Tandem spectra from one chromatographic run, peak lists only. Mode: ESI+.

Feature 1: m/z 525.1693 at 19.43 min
Low [<10%]: 481.1275 422.1123 377.1182
Mid [10-30%]: 466.1006 463.1191 421.1083 241.0813 235.0406 185.0955 163.0749
High [30-70%]: 507.1095
Top [>70%]: 465.0978 285.0700

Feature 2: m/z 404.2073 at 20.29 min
Low [<10%]: 147.0560 129.0453 111.0359
Mid [10-30%]: 69.0268
High [30-70%]: 121.0561
Top [>70%]: 105.0615

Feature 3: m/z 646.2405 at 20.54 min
Low [<10%]: 306.1486 287.1375
Mid [10-30%]: 273.1225
Top [>70%]: 646.2384 305.1479

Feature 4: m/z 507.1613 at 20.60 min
Low [<10%]: 426.1100 72.9364
Mid [10-30%]: 154.9895
High [30-70%]: 425.1071 345.1491 234.9459 113.9635
Top [>70%]: 193.9201

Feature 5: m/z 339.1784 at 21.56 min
Low [<10%]: 299.0939 237.0842 221.0510 213.0546 211.0342 193.0620 187.1065 165.0881 154.0558 119.0841 95.0846 58.0737 57.0700
Mid [10-30%]: 281.0774 237.1593 149.1300 93.0685
Top [>70%]: 339.1744

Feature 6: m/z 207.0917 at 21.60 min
Low [<10%]: 191.0702 179.0685 178.0663 165.0675 153.0656 151.0516 140.0477 139.0496 133.0985 119.0824 109.0988 105.0668 91.0524
Mid [10-30%]: 205.0735 192.0654
High [30-70%]: 190.0624 180.0783
Top [>70%]: 207.0884

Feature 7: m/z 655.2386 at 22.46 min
Low [<10%]: 637.3273 624.3460 308.1121 101.0590
Mid [10-30%]: 637.1763 623.2346 452.1463 450.1388 449.1328 405.1411 358.0977 351.1321 311.0980 299.1363
High [30-70%]: 357.1042 353.0569 321.1200
Top [>70%]: 451.1450

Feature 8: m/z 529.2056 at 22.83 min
Low [<10%]: 485.2130 483.1975 354.1743 353.2228 309.1814 307.1662 95.0851
Mid [10-30%]: 353.1722
Top [>70%]: 529.2040

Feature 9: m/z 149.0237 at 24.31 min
High [30-70%]: 121.0469 93.0510
Top [>70%]: 65.0545

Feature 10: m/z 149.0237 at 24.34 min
High [30-70%]: 121.0425
Top [>70%]: 93.0469 65.0510

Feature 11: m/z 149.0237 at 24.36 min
High [30-70%]: 121.0423
Top [>70%]: 93.0469 65.0509

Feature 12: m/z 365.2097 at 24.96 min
Low [<10%]: 347.2558 333.2027 301.2192 301.1322 261.0466 258.0453 243.1001 209.1583 144.0720 131.0868 125.0639 121.1054 107.0875 97.1049 95.0890 89.0632
Mid [10-30%]: 347.1994
Top [>70%]: 365.2130

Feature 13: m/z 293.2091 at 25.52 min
High [30-70%]: 257.1886 159.1151 149.1310 147.1164 145.0991 135.1176 133.0997 121.1006 119.0838 117.0680 109.1008 107.0865 95.0854 91.0540 81.0692
Top [>70%]: 293.2056 275.1986 67.0540

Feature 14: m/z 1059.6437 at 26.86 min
Low [<10%]: 1053.7189 1025.7435 1024.6300 1019.5728 1008.3668 1007.5294 1004.2622 988.4607 974.6481 565.3066 542.3207 541.3012 535.3135 104.1058
Mid [10-30%]: 540.3027 534.3177 518.3239
Top [>70%]: 1059.6368

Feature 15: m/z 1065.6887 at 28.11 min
Low [<10%]: 673.4583 600.4241 599.4448 584.3664 571.3500 570.1788 552.3395 497.3524 478.3319 184.0706 124.9989 104.1059
Mid [10-30%]: 570.3552 496.3389
Top [>70%]: 1065.6875

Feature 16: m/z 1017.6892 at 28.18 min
Low [<10%]: 625.4547 522.3551 497.3435 478.3273 184.0728 104.1072 86.0968
Mid [10-30%]: 496.3394
Top [>70%]: 1017.6896

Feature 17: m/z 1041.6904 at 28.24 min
Low [<10%]: 649.4536 599.4391 547.3579 528.3444 497.3403 478.3283 184.0726 104.1070
Mid [10-30%]: 546.3550 496.3394
Top [>70%]: 1041.6892

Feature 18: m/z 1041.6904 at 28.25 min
Low [<10%]: 649.4536 599.4380 547.3580 497.3422 184.0725 104.1071
Mid [10-30%]: 546.3552 496.3391
Top [>70%]: 1041.6892

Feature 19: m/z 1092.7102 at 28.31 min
Low [<10%]: 650.4592 649.4573 569.3315 568.3340 560.3669 550.2822 548.3558 529.3365 528.3478 519.3318 518.3225 496.3340 184.0723 105.1113 104.1067
Mid [10-30%]: 547.3571 546.3557
Top [>70%]: 1092.7041

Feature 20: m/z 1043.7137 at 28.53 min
Low [<10%]: 625.4535 523.3575 504.3428 184.0727 104.1073
Mid [10-30%]: 522.3549
Top [>70%]: 1043.7043

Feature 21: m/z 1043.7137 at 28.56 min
Low [<10%]: 625.4540 523.3582 504.3438 184.0730 104.1074
Mid [10-30%]: 522.3553
Top [>70%]: 1043.7047

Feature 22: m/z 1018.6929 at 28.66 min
Low [<10%]: 1002.8359 613.4489 600.4348 544.3352 534.3441 533.3372 523.3566 497.3425 496.3395 480.3062 438.2931 184.0722 105.1096
Mid [10-30%]: 532.3351 522.3573 510.3540 104.1071
Top [>70%]: 1018.6900

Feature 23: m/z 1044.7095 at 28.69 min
Low [<10%]: 626.4570 625.4537 505.3478 184.0725 105.1101 104.1068
Mid [10-30%]: 523.3577 522.3549
Top [>70%]: 1044.7075

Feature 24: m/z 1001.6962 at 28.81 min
Low [<10%]: 625.4516 583.4427 544.3354 535.3535 534.3506 523.3573 518.3204 504.3423 481.3453 184.0734 104.1066 86.0962
Mid [10-30%]: 522.3546 480.3431
Top [>70%]: 1001.6926

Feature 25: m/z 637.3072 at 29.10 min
Low [<10%]: 582.2457 57.0697
Mid [10-30%]: 525.1792 185.0756
Top [>70%]: 637.3047 581.2416 184.0722

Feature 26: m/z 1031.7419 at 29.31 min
Low [<10%]: 1021.6738 952.6257 547.3528 544.3375 531.3576 530.3512 524.3712 520.3237 519.3232 518.3227 509.3753 184.0707
Mid [10-30%]: 546.3503 508.3741 104.1067
Top [>70%]: 1031.7365

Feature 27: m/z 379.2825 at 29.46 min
Low [<10%]: 361.3004 303.1811 251.2193 245.2204 231.1702 149.1340 125.1278 98.0593 83.1197
Mid [10-30%]: 333.2721 251.1725 83.0825
Top [>70%]: 379.2800

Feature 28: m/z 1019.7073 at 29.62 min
Low [<10%]: 1017.3458 1004.3996 968.3152 946.7922 627.4715 599.4697 548.3510 547.3581 546.3543 538.3845 506.3587 497.3888 184.0727
Mid [10-30%]: 524.3712 496.3710 104.1070
Top [>70%]: 1019.7220

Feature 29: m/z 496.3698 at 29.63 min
Low [<10%]: 86.0963
High [30-70%]: 496.3702 184.0726
Top [>70%]: 104.1070

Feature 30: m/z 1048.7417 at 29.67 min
Low [<10%]: 628.4720 627.4706 546.3527 507.3618 184.0726 105.1099 104.1065 86.0956
Mid [10-30%]: 525.3740 524.3691
Top [>70%]: 1048.7377

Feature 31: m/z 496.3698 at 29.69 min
Low [<10%]: 86.0960
Mid [10-30%]: 478.3268
Top [>70%]: 184.0725 104.1071

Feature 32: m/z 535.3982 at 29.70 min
Low [<10%]: 340.2527 283.1872 219.1347
Mid [10-30%]: 104.1069
Top [>70%]: 535.3964 339.2502

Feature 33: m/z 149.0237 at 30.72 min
High [30-70%]: 121.0489
Top [>70%]: 93.0529 65.0563

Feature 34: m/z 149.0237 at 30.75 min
High [30-70%]: 121.0473 93.0515
Top [>70%]: 65.0548

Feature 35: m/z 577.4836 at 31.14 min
Mid [10-30%]: 560.4745 435.3456 391.3550 357.3489 263.2365 171.1022 125.0961 121.1013 83.0857 81.0697 69.0703
High [30-70%]: 541.4603 375.3612 279.2318 139.1114 97.1007
Top [>70%]: 559.4711 185.1170

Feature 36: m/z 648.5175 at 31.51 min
Mid [10-30%]: 648.5139 185.0762
Top [>70%]: 184.0730

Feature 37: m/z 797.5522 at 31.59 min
Mid [10-30%]: 797.5482 779.5400
High [30-70%]: 184.0729
Top [>70%]: 780.5540

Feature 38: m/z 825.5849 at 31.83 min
Low [<10%]: 185.0760
Mid [10-30%]: 825.5786 808.5786
High [30-70%]: 184.0727
Top [>70%]: 807.5718

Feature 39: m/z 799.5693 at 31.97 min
Low [<10%]: 206.0547
Mid [10-30%]: 782.5649 185.0760
High [30-70%]: 799.5665
Top [>70%]: 781.5556 184.0727

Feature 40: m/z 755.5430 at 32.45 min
Mid [10-30%]: 185.0758
Top [>70%]: 755.5406 184.0727

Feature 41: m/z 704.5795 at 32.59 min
Mid [10-30%]: 704.5781 185.0762
Top [>70%]: 184.0729

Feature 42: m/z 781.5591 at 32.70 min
Low [<10%]: 185.0760
Top [>70%]: 781.5555 184.0727

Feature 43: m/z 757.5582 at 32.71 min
Mid [10-30%]: 185.0759
Top [>70%]: 757.5567 184.0727

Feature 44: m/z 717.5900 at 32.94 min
High [30-70%]: 324.5295
Top [>70%]: 184.0762

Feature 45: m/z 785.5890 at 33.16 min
Mid [10-30%]: 185.0760
Top [>70%]: 785.5892 184.0726

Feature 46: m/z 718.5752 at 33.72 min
Mid [10-30%]: 124.9981 86.0956
High [30-70%]: 185.0757
Top [>70%]: 718.5779 184.0708

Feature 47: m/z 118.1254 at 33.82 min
High [30-70%]: 58.0672 55.9340
Top [>70%]: 100.1120

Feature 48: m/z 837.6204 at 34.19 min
Low [<10%]: 185.0764
Top [>70%]: 837.6194 184.0730

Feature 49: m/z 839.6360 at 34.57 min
Low [<10%]: 185.0769
High [30-70%]: 184.0726
Top [>70%]: 839.6351

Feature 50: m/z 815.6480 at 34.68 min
Low [<10%]: 186.0781
Mid [10-30%]: 185.0755
Top [>70%]: 184.0727

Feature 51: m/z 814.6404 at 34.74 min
Low [<10%]: 185.0760
Top [>70%]: 814.6324 184.0725

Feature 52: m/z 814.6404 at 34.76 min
Top [>70%]: 814.6328 184.0728

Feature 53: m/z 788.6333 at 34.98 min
Low [<10%]: 185.0763
Top [>70%]: 184.0726

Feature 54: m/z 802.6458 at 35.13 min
Mid [10-30%]: 186.0764 185.0754
Top [>70%]: 184.0724

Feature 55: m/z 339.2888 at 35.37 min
Mid [10-30%]: 123.1158 111.0812 107.0837 81.0696
High [30-70%]: 177.1643 121.0991 109.0991 93.0686 84.0898 83.0861 71.0500 69.0692 57.0343 55.0540
Top [>70%]: 339.2852 163.1470 67.0531 57.0699

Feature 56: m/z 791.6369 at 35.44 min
Low [<10%]: 159.0197 86.0955
Mid [10-30%]: 185.0766
High [30-70%]: 791.6423
Top [>70%]: 184.0729

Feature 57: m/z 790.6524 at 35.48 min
Mid [10-30%]: 186.0770 185.0763
Top [>70%]: 184.0727

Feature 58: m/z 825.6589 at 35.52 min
Mid [10-30%]: 185.0763
Top [>70%]: 825.6552 184.0729

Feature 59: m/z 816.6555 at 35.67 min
Low [<10%]: 185.0763
Top [>70%]: 816.6489 184.0729

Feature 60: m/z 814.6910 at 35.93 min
Mid [10-30%]: 185.0759
High [30-70%]: 814.6877
Top [>70%]: 184.0730

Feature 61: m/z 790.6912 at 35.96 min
Mid [10-30%]: 185.0758
High [30-70%]: 790.6857
Top [>70%]: 184.0724

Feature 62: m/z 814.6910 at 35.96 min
Mid [10-30%]: 185.0758
High [30-70%]: 814.6857
Top [>70%]: 184.0725

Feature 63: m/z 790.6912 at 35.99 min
Mid [10-30%]: 185.0763
High [30-70%]: 790.6867
Top [>70%]: 184.0726

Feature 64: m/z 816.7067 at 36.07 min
Mid [10-30%]: 185.0755
High [30-70%]: 816.7013
Top [>70%]: 184.0723

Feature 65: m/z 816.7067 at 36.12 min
Mid [10-30%]: 185.0757
High [30-70%]: 816.7029
Top [>70%]: 184.0728

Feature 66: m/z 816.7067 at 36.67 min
Mid [10-30%]: 185.0759
High [30-70%]: 816.7041
Top [>70%]: 184.0729

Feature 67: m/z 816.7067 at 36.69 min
Mid [10-30%]: 185.0758
High [30-70%]: 816.7039
Top [>70%]: 184.0730

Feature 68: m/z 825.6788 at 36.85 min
Low [<10%]: 766.5939 766.5333 747.6074 632.1483 603.5441 146.9756
Mid [10-30%]: 184.0692 155.1413
Top [>70%]: 825.6766

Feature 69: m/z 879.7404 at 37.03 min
Low [<10%]: 623.4969 597.4864 185.0750 104.1073 71.0841
Mid [10-30%]: 184.0726
Top [>70%]: 879.7382

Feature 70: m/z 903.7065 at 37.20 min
Low [<10%]: 185.0751
Mid [10-30%]: 46.0654
High [30-70%]: 184.0725
Top [>70%]: 903.7021

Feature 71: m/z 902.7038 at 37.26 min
Mid [10-30%]: 46.0654
High [30-70%]: 184.0723
Top [>70%]: 902.6998

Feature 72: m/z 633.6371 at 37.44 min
Low [<10%]: 603.6253 283.2819 253.2702 252.2677
Mid [10-30%]: 615.6256 282.2772
High [30-70%]: 265.2714
Top [>70%]: 633.6368 264.2676

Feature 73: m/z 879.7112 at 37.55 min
Low [<10%]: 185.0755
High [30-70%]: 184.0724
Top [>70%]: 879.7112

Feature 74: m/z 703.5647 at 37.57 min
Low [<10%]: 369.3438 335.2181 279.1230 135.1183
Mid [10-30%]: 184.0720
Top [>70%]: 703.5632

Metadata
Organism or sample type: Homo sapiens
Mass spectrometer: 6545 Q-TOF LC/MS
Title: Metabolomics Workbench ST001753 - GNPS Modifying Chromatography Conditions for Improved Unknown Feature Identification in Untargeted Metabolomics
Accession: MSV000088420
